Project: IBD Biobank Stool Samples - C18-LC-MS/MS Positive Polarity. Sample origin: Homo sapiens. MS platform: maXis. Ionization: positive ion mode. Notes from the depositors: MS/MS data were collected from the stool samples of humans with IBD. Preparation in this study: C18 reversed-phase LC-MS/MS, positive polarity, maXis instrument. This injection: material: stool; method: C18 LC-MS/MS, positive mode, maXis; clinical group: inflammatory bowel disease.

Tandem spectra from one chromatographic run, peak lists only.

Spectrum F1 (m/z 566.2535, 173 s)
120.0765 29
130.0602 41
148.0553 22
159.0861 100
160.0882 21
162.0694 67
170.0534 15
256.1334 17
284.1289 14
287.1393 21
317.1031 28
325.1112 13
334.1260 15
355.2515 32

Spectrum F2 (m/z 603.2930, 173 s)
120.0768 28
130.0604 18
143.1123 57
159.0862 70
171.1081 33
185.0855 25
229.1104 21
229.1461 100
233.1582 20
287.1318 41
301.1067 17
301.1456 20
304.1545 29
344.1675 29

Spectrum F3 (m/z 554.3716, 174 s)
120.0766 2
183.1418 3
197.1224 2
199.1735 47
200.1758 5
227.1676 40
228.1704 7
229.1469 100
230.1494 14
326.2315 2
328.2115 8

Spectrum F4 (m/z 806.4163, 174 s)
120.0762 5
203.0951 16
219.1408 7
245.1198 5
247.1351 26
248.1378 3
300.1451 100
301.1476 14
344.1838 4
360.2147 15
447.2076 9
507.2774 3
604.3269 3
806.4127 4

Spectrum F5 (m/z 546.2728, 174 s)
130.0603 6
132.0760 14
143.0397 7
144.0755 14
159.0858 100
160.0887 13
187.0794 11
201.1159 6
229.1088 7
274.1091 22
301.1433 35
302.1030 13
302.1454 8
318.1699 14

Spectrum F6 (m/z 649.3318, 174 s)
120.0764 63
157.1279 100
159.0848 18
185.1207 97
186.1228 18
235.0982 60
256.1558 36
263.0950 23
279.1602 46
300.1435 18
334.1260 42
371.1771 39
490.2474 23
518.2404 27

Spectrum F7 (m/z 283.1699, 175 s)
106.0629 4
146.0918 9
196.0691 12
209.0759 37
210.0813 22
211.0912 72
212.0967 22
224.0990 100
225.1030 22
236.0974 5
237.0978 4
238.1085 7
252.1289 15
253.1306 6

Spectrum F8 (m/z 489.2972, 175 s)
120.0783 23
121.0828 2
183.1455 3
229.1505 100
230.1528 12
233.1592 15
234.1634 2
261.1549 2

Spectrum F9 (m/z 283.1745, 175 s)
93.0620 6
156.0085 12
162.0894 9
196.0690 13
209.0795 39
210.0847 10
211.0943 60
212.1004 16
223.0943 8
224.1024 100
225.1050 22
238.1154 10
243.0417 8
252.1341 12

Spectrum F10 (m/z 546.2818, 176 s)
130.0624 12
144.0783 12
159.0879 100
160.0912 13
170.0551 10
185.1237 8
229.1521 9
263.1345 8
273.1528 8
274.1138 24
301.1470 44
302.1074 11
302.1501 12
318.1745 16

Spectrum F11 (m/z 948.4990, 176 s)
120.0770 5
159.0880 6
215.1338 5
229.1481 9
247.1388 12
282.1422 6
318.1738 25
319.1794 6
415.2260 5
431.2577 5
518.2500 100
519.2533 31
520.2566 8
948.4940 7

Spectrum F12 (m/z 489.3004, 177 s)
120.0791 25
159.0906 2
183.1453 3
185.1607 3
217.1315 3
229.1517 100
230.1540 13
233.1614 14
234.1651 3
245.1253 2

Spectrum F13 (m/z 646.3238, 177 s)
120.0795 38
136.0734 22
159.0884 17
219.1463 54
220.1493 14
229.1505 34
233.0871 14
233.1599 15
242.1467 13
247.1408 100
248.1436 24
360.2220 19
397.1673 35
526.2079 18

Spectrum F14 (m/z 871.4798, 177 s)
199.1046 9
199.1776 10
205.0942 8
227.0988 24
227.1720 23
306.1406 40
307.1425 6
328.1458 26
514.2228 11
532.2327 100
533.2364 29
534.2397 6
645.3162 8
871.4781 15

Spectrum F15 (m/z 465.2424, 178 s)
110.0695 29
120.0787 100
121.0811 22
130.0662 15
146.0570 17
156.0731 29
159.0900 31
188.0669 74
205.0950 18
233.1603 75
311.1935 15
327.1867 29
329.2073 20
422.2927 20

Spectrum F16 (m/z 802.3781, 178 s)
228.1312 17
229.1151 13
246.1404 28
247.1410 14
256.1410 32
274.1151 21
284.1360 60
300.1515 45
371.1664 11
412.1926 43
413.1944 11
529.2697 100
530.2717 32
802.3771 11

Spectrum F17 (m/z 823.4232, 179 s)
120.0791 18
200.1360 81
215.1359 78
228.1308 93
250.1147 13
267.1456 17
295.1394 19
302.1660 33
375.1976 100
376.1991 14
382.1712 26
522.2618 20
609.2957 35
823.4216 14

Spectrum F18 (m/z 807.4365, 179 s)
203.0998 19
217.1299 3
219.1463 7
245.1258 5
247.1408 27
248.1436 4
284.1345 3
300.1520 100
301.1546 17
344.1917 3
360.2231 15
447.2179 8
529.2684 3
530.2700 4

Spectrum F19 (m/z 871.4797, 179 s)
136.0734 11
159.0878 8
199.1777 13
205.0934 9
227.0978 16
227.1727 32
306.1414 34
328.1433 32
329.1502 8
514.2223 13
532.2312 100
533.2343 26
645.3166 10
871.4785 14

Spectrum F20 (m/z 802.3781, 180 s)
159.0893 11
228.1310 16
229.1152 17
246.1408 30
247.1403 14
256.1412 36
274.1152 23
284.1353 59
285.1385 11
300.1516 38
315.1402 13
412.1919 48
529.2698 100
530.2719 30

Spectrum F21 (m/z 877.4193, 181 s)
130.0631 27
159.0902 38
228.1300 41
229.1143 36
246.1411 60
256.1414 30
284.1351 79
412.1917 76
428.1880 22
529.2692 100
530.2712 42
699.3187 50
798.3861 60
799.3963 25

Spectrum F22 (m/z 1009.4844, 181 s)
227.1011 37
261.1209 39
283.1338 37
301.1472 69
365.1395 38
374.2015 54
436.2120 53
464.2086 46
487.2862 37
521.2543 74
522.2554 32
577.2864 51
1007.5314 100
1009.4849 35

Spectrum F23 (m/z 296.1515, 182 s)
110.0556 51
124.0709 100
125.0780 33
136.0704 47
164.0638 53
211.1146 64
212.1207 26
225.1314 29
269.1167 21
270.1250 27
271.1339 20
283.1325 31
285.1497 84
286.1519 20

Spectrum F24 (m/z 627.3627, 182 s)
125.0663 24
159.0855 35
199.1730 16
256.1347 63
257.1367 11
284.1282 74
285.1331 11
287.1280 38
304.1539 39
305.1560 9
351.1212 11
401.2033 100
402.2050 21
624.0070 8

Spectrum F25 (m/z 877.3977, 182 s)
159.0853 27
228.1257 44
229.1102 32
242.1072 24
246.1369 60
256.1342 43
284.1277 79
384.2042 25
412.1821 53
529.2563 100
530.2588 38
699.3004 40
798.3703 57
799.3646 27

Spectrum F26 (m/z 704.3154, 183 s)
130.0589 14
136.0697 100
148.0557 14
159.0847 37
249.1482 78
250.1507 19
277.1429 46
278.0991 20
284.1253 20
317.0984 21
334.1243 12
384.1873 12
391.1809 22
401.2154 13

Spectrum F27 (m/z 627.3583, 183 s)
125.0649 30
159.0843 40
199.1715 21
256.1328 66
284.1265 78
285.1310 21
287.1259 34
288.1254 14
304.1526 45
329.1960 17
401.1998 100
402.2039 30
430.3112 33
624.0081 17

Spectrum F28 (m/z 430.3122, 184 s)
100.0717 4
116.0679 3
119.0814 3
121.0974 3
128.0647 15
156.0944 3
159.0841 3
161.1254 9
190.0987 3
225.0939 3
255.1966 5
273.2106 5
299.1264 3
430.3119 100

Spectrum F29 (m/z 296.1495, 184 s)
110.0549 44
124.0695 100
125.0763 76
136.0704 51
164.0632 74
211.1130 81
212.1179 28
225.1280 41
269.1161 35
270.1221 30
271.1321 31
282.1291 24
283.1315 42
285.1472 71

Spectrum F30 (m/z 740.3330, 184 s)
130.0583 12
136.0701 82
157.1256 100
159.0842 38
185.1187 30
233.0825 30
250.1105 13
278.1022 19
284.1272 17
317.0992 20
348.1760 13
401.2133 17
430.3137 21
462.2133 14

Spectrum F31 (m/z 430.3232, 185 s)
100.0750 4
128.0672 36
129.0734 7
129.1013 5
130.0605 5
159.0892 8
161.1287 9
173.1238 5
187.1413 7
255.2052 5
264.1661 5
273.2188 4
412.3049 5
430.3215 100

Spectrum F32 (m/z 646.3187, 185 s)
120.0778 38
197.1237 24
219.1452 63
233.1588 16
242.1433 16
243.1310 20
247.1387 100
282.1366 16
300.1150 18
360.2196 30
397.1636 33
398.1630 15
498.2093 19
526.2053 23

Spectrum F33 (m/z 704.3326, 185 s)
120.0770 27
130.0603 22
136.0731 87
159.0889 67
249.1540 100
250.1119 21
256.1382 22
277.1488 43
284.1295 37
299.1314 25
317.1049 20
331.1261 21
391.1872 23
401.2186 20

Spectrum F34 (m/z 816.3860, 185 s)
229.1496 100
242.1458 42
243.1271 42
246.1184 24
256.1386 62
260.1538 32
274.1145 26
284.1343 74
371.1627 29
412.1880 69
413.1919 26
490.2543 28
543.2795 96
544.2822 33

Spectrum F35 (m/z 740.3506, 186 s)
120.0771 43
136.0719 100
137.0748 29
157.1306 55
159.0889 31
185.1236 39
213.0799 28
229.1501 31
244.0868 29
270.1146 27
278.1054 29
316.1219 29
317.1044 27
430.3185 28

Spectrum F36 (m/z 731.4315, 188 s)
120.0814 11
199.1799 46
200.1840 9
215.1404 11
227.1751 59
228.1779 13
243.1339 12
263.1384 100
264.1425 20
356.2167 83
357.2179 16
376.2202 24
441.3032 13
469.2987 12

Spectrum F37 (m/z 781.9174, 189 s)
101.0707 30
129.1019 24
166.0856 25
169.1325 29
197.1277 37
215.1377 100
227.1760 26
229.1548 28
242.1485 25
243.1322 22
281.1101 29
353.1803 40
371.1910 39
522.2874 22

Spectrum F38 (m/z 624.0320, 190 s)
393.9689 3
413.9756 2
455.9866 2
475.9918 2
477.9875 4
540.0048 10
558.0147 4
622.0295 100
624.0314 2

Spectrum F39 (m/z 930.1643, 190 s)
187.1071 7
201.1222 8
229.1161 7
229.1547 100
230.1564 15
292.1258 7
330.1656 10
342.2439 7
475.2151 7
541.2690 5
720.3533 11
768.3893 7
819.4276 6
881.4741 6

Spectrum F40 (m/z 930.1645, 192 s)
136.0753 24
201.1219 7
229.1153 7
229.1533 67
230.1602 8
301.1555 10
313.1634 10
341.1603 10
348.1917 30
461.2734 10
472.2529 100
473.2585 20
492.2443 8
768.3745 8

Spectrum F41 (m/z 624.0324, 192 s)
393.9681 3
455.9854 2
475.9933 2
477.9878 4
540.0040 12
558.0135 3
622.0283 100

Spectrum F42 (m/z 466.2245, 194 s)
205.1199 4
219.1388 6
243.1364 5
247.1686 100
248.1722 17
261.1487 4
263.1614 5
269.1534 5
294.1609 5
297.1836 8
301.1792 4
309.1841 6
327.1943 12
345.2034 4

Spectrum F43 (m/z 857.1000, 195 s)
157.1320 68
200.1030 65
201.0844 55
212.1012 62
218.1129 68
230.1136 70
300.1535 45
311.1705 87
319.1612 45
327.1253 49
370.2061 41
471.1665 41
610.3182 100
611.3199 35

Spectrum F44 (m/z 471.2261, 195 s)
135.0821 10
137.0599 8
159.1181 9
161.1283 10
187.0982 10
191.1076 11
205.1092 30
206.0585 9
218.1169 37
238.0847 19
247.1679 16
345.1464 9
347.2216 8
471.2265 100

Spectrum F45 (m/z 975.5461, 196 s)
187.1436 58
199.1804 35
215.1368 78
227.1735 36
233.1473 37
244.0921 43
296.1970 39
334.1956 38
357.1745 40
589.2896 100
589.7908 50
646.3292 32
702.3757 32
746.3918 39

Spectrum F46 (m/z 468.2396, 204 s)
193.1244 19
217.1204 19
229.1281 19
231.1364 19
271.1695 21
273.1430 21
283.1691 17
285.1833 20
287.1662 20
299.1990 16
311.2002 62
329.2100 100
330.2125 22
368.2194 17

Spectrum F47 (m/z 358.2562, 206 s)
155.1407 26
236.1080 20
237.1003 25
254.1028 27
255.1108 100
261.1472 23
268.1208 24
269.1223 44
283.0964 29
297.1217 52
299.0991 24
301.1187 51
314.1247 38
329.1507 34

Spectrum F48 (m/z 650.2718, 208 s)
199.0697 36
227.1778 23
327.1945 34
329.1069 35
329.1537 34
345.1446 100
346.1500 25
357.1503 28
400.1936 90
402.1938 24
418.2025 44
485.2097 28
486.2096 22
503.2199 32

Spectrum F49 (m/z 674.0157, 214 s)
110.0699 23
159.0910 100
166.0877 19
185.1252 18
187.1439 24
197.1308 17
203.1000 23
215.1364 17
231.0979 19
272.1745 21
300.1691 20
399.1597 24
399.2603 17
622.0295 19

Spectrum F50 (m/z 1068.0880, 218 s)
136.0746 10
215.1385 100
216.1412 13
311.1353 6
328.2226 20
329.2209 5
353.1800 5
371.1931 6
571.2993 6
682.3314 6
699.3794 4
854.4436 5
854.9436 4
903.9779 5

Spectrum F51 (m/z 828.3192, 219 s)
299.1999 16
327.1936 27
345.2055 98
346.2076 24
402.2097 9
420.2187 20
505.2367 11
506.2206 27
523.2444 100
524.2487 26
577.2556 62
578.2584 16
652.2870 34
653.2880 14

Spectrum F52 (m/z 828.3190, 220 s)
299.1983 18
327.1937 21
345.2043 100
346.2094 17
402.2080 8
403.1933 12
420.2194 23
506.2200 18
523.2442 67
524.2479 19
525.2474 8
577.2553 42
578.2582 9
652.2866 18

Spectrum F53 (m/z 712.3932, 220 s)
120.0794 10
136.0758 24
137.0784 9
215.1380 100
216.1426 18
226.1212 8
235.1033 8
244.1328 8
295.1397 7
328.2228 9
329.2116 8
353.1812 20
371.1884 11
416.1754 7

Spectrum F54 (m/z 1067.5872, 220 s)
120.0800 5
136.0763 7
215.1378 100
216.1408 13
235.1500 4
328.2207 15
341.1905 4
353.1802 6
371.1916 11
772.9124 4
773.4194 5
854.4421 4
854.9457 5
926.5165 5

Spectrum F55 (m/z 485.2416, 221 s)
123.0467 8
155.0945 8
204.1035 11
206.0623 9
206.1176 9
224.0704 20
233.1396 21
299.1360 16
313.2128 15
325.1794 14
411.1969 10
439.1889 10
457.2144 10
485.2421 100

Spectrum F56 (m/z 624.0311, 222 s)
331.9518 2
393.9695 3
413.9749 3
455.9846 4
475.9933 3
477.9883 5
540.0048 12
558.0152 4
622.0291 100
624.0306 3

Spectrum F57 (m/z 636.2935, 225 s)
179.0488 6
193.1213 7
217.1215 7
233.1532 5
245.1530 100
246.1563 18
257.1534 10
269.1533 29
287.1636 9
311.1998 81
312.2023 19
329.2098 61
330.2141 14
561.2594 7

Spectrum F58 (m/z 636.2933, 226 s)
193.1212 11
217.1204 8
233.0560 8
241.1203 9
245.1528 100
246.1577 22
257.1529 13
269.1527 27
287.1646 7
311.1993 71
312.2033 19
329.2102 65
330.2144 17
561.2642 7

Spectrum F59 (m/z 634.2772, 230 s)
193.1201 12
245.1527 68
257.1519 21
285.1481 18
311.1988 17
313.2147 18
327.1933 100
328.1964 27
329.2075 24
331.2249 31
402.2090 21
487.2233 34
488.2258 15
559.2440 35

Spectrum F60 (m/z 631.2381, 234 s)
138.0522 4
213.1031 5
227.0813 14
241.0969 9
269.0891 10
270.0970 5
299.1389 3
317.1464 3
327.1941 6
329.2121 3
345.1433 100
346.1470 29
347.1472 5
487.2264 4
